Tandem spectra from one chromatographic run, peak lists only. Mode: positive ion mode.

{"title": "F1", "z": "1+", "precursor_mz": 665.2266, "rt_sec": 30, "mzs": [62.0004, 113.0709, 126.0548, 138.0549, 151.9414, 159.0280, 166.0715, 172.0595, 215.2465, 275.0748, 413.1422, 414.1468, 485.1579], "intensities": [408, 435, 739, 2625, 424, 10000, 646, 485, 478, 2228, 9551, 1841, 510]}

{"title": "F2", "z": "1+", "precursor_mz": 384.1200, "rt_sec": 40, "mzs": [136.0618, 157.0498, 162.0777, 206.0675, 234.0620, 252.0728, 253.0763, 384.1154], "intensities": [726, 536, 956, 524, 872, 10000, 1178, 1489]}

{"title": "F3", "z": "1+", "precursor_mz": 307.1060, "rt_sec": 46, "mzs": [149.0129, 185.0486, 197.0487, 203.0602, 215.0592, 216.0639, 232.9662, 233.0701, 234.0739, 260.9602, 289.0955], "intensities": [715, 1617, 1782, 1248, 10000, 972, 1115, 4414, 412, 732, 5078]}

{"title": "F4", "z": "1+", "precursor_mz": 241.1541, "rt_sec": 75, "mzs": [89.0598, 90.0631, 91.0638, 133.0860, 134.0893, 135.0903, 178.1156], "intensities": [10000, 5884, 703, 2695, 3162, 483, 407]}

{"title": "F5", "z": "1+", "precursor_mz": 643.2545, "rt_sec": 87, "mzs": [126.0219, 221.1335, 301.1938, 313.1938, 319.2052, 331.2065, 332.2072, 349.2162, 367.2284, 462.2315, 474.2300, 492.2398, 505.5833, 510.2530], "intensities": [10000, 445, 623, 1937, 565, 3574, 1182, 2659, 1345, 1340, 1166, 2382, 469, 1122]}

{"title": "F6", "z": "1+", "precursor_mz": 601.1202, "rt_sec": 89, "mzs": [329.1430, 341.1420, 359.1546, 377.1649, 409.0997, 427.1106, 439.1105, 457.1204, 458.1230, 475.1316, 476.1343, 480.1366, 555.0867, 573.0983], "intensities": [1382, 1361, 2512, 1693, 1504, 2145, 3115, 10000, 2113, 4143, 1692, 1399, 1768, 1450]}

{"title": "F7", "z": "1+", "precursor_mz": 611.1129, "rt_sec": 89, "mzs": [126.0221, 131.0020, 149.0121, 167.0226, 228.9696, 246.9787, 341.1428, 359.1540, 377.1631, 385.1716, 439.1150, 457.1195, 513.1471, 514.1498], "intensities": [588, 1705, 2240, 667, 3599, 4226, 857, 1727, 1637, 733, 657, 637, 10000, 2488]}

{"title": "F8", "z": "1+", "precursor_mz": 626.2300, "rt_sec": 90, "mzs": [126.0220, 164.9846, 208.0636, 209.1330, 243.0549, 313.1950, 319.2047, 331.2051, 349.2163, 367.2253, 401.1400, 462.2296, 474.2341, 492.2411], "intensities": [10000, 1359, 746, 1353, 719, 1654, 2069, 4753, 4058, 1166, 3962, 1173, 1478, 1783]}

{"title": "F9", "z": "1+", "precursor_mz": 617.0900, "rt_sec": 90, "mzs": [147.1169, 186.2399, 255.1744, 285.1826, 314.8744, 315.6588, 327.1037, 328.1043, 345.1152, 346.1180, 357.1165, 368.1324, 425.0708, 532.5536], "intensities": [1478, 791, 3667, 1029, 757, 848, 5063, 840, 10000, 3264, 906, 3298, 4087, 908]}

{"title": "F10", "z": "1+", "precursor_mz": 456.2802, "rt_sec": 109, "mzs": [89.0598, 163.0279, 189.0433, 205.0911, 207.0542, 233.0699, 251.0803, 259.0848, 277.0954, 321.1220, 365.1482, 409.1747, 410.1783, 411.1794], "intensities": [862, 801, 856, 3823, 1577, 3352, 1471, 590, 1908, 684, 1179, 10000, 2791, 626]}

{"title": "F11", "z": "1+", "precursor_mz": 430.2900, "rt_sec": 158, "mzs": [81.0701, 93.0699, 95.0856, 99.0441, 107.0856, 109.0649, 119.0855, 121.1012, 123.0804, 125.0961, 133.1012, 145.1013, 209.1329, 333.2208], "intensities": [7637, 8232, 10000, 8481, 8276, 6577, 6914, 6489, 7925, 6406, 6299, 6064, 7173, 8691]}

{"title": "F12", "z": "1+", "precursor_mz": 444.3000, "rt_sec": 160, "mzs": [81.0701, 85.0286, 89.0598, 93.0699, 95.0856, 99.0441, 99.0805, 107.0856, 109.0648, 123.0804, 125.0962, 141.0910, 153.0912, 444.2962], "intensities": [2284, 2744, 2756, 2177, 3303, 2310, 2028, 2408, 2537, 2776, 2079, 2412, 2035, 10000]}

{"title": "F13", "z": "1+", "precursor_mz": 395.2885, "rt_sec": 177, "mzs": [81.0701, 93.0699, 95.0856, 99.0441, 107.0856, 109.1013, 121.1012, 125.0962, 127.1118, 133.1012, 147.1169, 155.1066, 159.1169, 395.2928], "intensities": [8799, 7783, 7861, 6968, 10000, 6597, 6372, 9312, 8521, 6240, 6587, 6230, 6802, 9980]}

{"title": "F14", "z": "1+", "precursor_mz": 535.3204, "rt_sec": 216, "mzs": [67.0547, 81.0701, 89.0598, 93.0701, 95.0856, 97.1012, 107.0857, 109.1011, 119.0858, 125.0963, 131.0854, 133.0859, 149.0598, 227.1274], "intensities": [5858, 8202, 9675, 5749, 10000, 6635, 7441, 7828, 5646, 9732, 5643, 6742, 6748, 5986]}

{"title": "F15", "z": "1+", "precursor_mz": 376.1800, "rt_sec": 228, "mzs": [105.0336, 118.0500, 121.0284, 149.0598, 150.0633, 163.0755, 164.0789, 179.0704, 180.0738, 195.0653], "intensities": [4109, 487, 3911, 1050, 753, 10000, 1215, 9492, 924, 407]}

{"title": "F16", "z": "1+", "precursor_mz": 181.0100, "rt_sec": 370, "mzs": [98.9613, 116.9720, 125.9724, 139.9880, 140.9960, 164.0821], "intensities": [896, 10000, 475, 9424, 1768, 435]}

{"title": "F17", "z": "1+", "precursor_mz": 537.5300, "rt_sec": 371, "mzs": [264.2683, 281.2949, 282.2781, 283.2816, 299.3049, 537.5343], "intensities": [2340, 3376, 10000, 1921, 2754, 556]}

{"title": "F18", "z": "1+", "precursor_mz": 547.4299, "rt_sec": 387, "mzs": [87.0442, 235.1305, 236.1347, 547.4337], "intensities": [453, 10000, 663, 4402]}

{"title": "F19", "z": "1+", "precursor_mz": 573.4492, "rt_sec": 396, "mzs": [233.1151, 234.1184, 573.4500], "intensities": [10000, 1108, 2306]}

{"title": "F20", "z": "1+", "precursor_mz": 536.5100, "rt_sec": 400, "mzs": [99.0441, 133.1014, 252.2690, 262.2532, 264.2686, 265.2725, 281.2946, 282.2788, 299.3054, 518.4921], "intensities": [778, 549, 1597, 1959, 8110, 1383, 2942, 10000, 1676, 569]}

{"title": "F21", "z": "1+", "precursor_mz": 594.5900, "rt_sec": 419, "mzs": [197.0791, 236.2375, 237.2407, 252.2691, 264.2687, 265.2724, 282.2792, 309.3258, 310.3090, 311.3137, 327.3368], "intensities": [407, 4502, 612, 1104, 9404, 1599, 1356, 3513, 10000, 3726, 2705]}

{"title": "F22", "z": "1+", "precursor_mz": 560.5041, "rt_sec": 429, "mzs": [64.9780, 90.9769, 113.8802, 158.9645, 160.1693, 162.9987, 172.9340, 216.9292, 245.2771, 255.2310, 560.5081], "intensities": [345, 460, 293, 459, 305, 383, 257, 336, 267, 361, 10000]}

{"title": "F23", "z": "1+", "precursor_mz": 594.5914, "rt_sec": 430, "mzs": [82.0654, 236.2375, 252.2684, 264.2686, 265.2720, 282.2799, 309.3260, 310.3089, 311.3133, 327.3376, 328.3401], "intensities": [400, 3472, 561, 6577, 1066, 945, 3010, 10000, 2844, 2231, 705]}

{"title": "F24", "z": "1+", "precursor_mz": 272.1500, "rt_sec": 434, "mzs": [90.9766, 124.0870, 135.0031, 148.0870, 149.0712, 162.9980, 230.1405, 231.1243, 231.1440, 232.0697, 272.1503], "intensities": [370, 212, 738, 417, 349, 1145, 5059, 2319, 461, 2026, 10000]}

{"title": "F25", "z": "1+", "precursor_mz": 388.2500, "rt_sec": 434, "mzs": [89.0599, 133.0861, 177.1123, 184.8889, 252.8769, 371.2281], "intensities": [10000, 5518, 1643, 1578, 1060, 1697]}

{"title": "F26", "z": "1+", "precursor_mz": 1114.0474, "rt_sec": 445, "mzs": [562.5176, 563.5240, 574.5173, 575.5215], "intensities": [6484, 1654, 10000, 2595]}

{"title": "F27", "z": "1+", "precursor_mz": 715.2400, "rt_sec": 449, "mzs": [59.0498, 142.9388, 164.9208, 232.9082], "intensities": [582, 1635, 10000, 5659]}

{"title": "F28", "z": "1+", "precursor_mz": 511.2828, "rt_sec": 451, "mzs": [73.0287, 89.0599, 133.0863, 142.9387], "intensities": [407, 1565, 1123, 10000]}

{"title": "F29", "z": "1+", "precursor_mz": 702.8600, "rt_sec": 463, "mzs": [90.9768, 158.9643, 184.0735, 226.9519, 294.9384, 362.9269], "intensities": [4197, 4880, 1547, 10000, 491, 1584]}

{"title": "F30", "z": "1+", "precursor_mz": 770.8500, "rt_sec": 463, "mzs": [90.9768, 158.9643, 184.0733, 195.0028, 226.9518, 294.9388, 362.9260, 430.9162], "intensities": [3616, 4248, 1486, 1270, 10000, 478, 1968, 455]}

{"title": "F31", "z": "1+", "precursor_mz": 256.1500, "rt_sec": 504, "mzs": [84.9598, 89.0598, 133.0860, 140.0684, 151.0965, 158.9280, 176.9382, 177.1130, 213.9231, 231.9331, 232.9284, 239.1490, 240.1523, 250.9382], "intensities": [1510, 10000, 6060, 3787, 507, 576, 1015, 858, 2883, 525, 2402, 6909, 894, 1448]}

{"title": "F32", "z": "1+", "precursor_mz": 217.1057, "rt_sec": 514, "mzs": [56.9654, 111.0442, 131.0015, 149.0123, 155.0704, 157.0261, 167.0231, 173.0809, 177.0072, 194.9438, 195.0180, 217.1052], "intensities": [462, 1873, 4050, 10000, 2074, 1976, 2639, 2443, 9082, 2708, 1575, 8398]}

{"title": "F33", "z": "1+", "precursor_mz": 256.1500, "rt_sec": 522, "mzs": [57.0704, 84.9599, 89.0599, 133.0860, 140.0683, 149.0596, 158.9273, 176.9379, 177.1128, 204.9333, 213.9224, 232.9278, 239.1491, 250.9382], "intensities": [467, 1133, 10000, 5503, 6626, 1270, 486, 1488, 603, 1393, 1687, 3027, 6816, 1511]}

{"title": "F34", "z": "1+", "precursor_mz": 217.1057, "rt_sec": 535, "mzs": [83.0492, 89.0597, 111.0440, 131.0017, 149.0123, 155.0703, 157.0262, 167.0230, 173.0812, 177.0071, 194.9438, 195.0173, 217.1053], "intensities": [428, 418, 1074, 4060, 10000, 1667, 1433, 2729, 1903, 7329, 2104, 1531, 6465]}

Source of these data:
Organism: Homo sapiens
Mass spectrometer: Q Exactive
Sample: time: day 3; method: C18 reverse phase, positive ESI, Q Exactive; extract: ethanol-water (9:1); material: feces
Keywords: SEED, untargeted metabolomics, fecal
Accession: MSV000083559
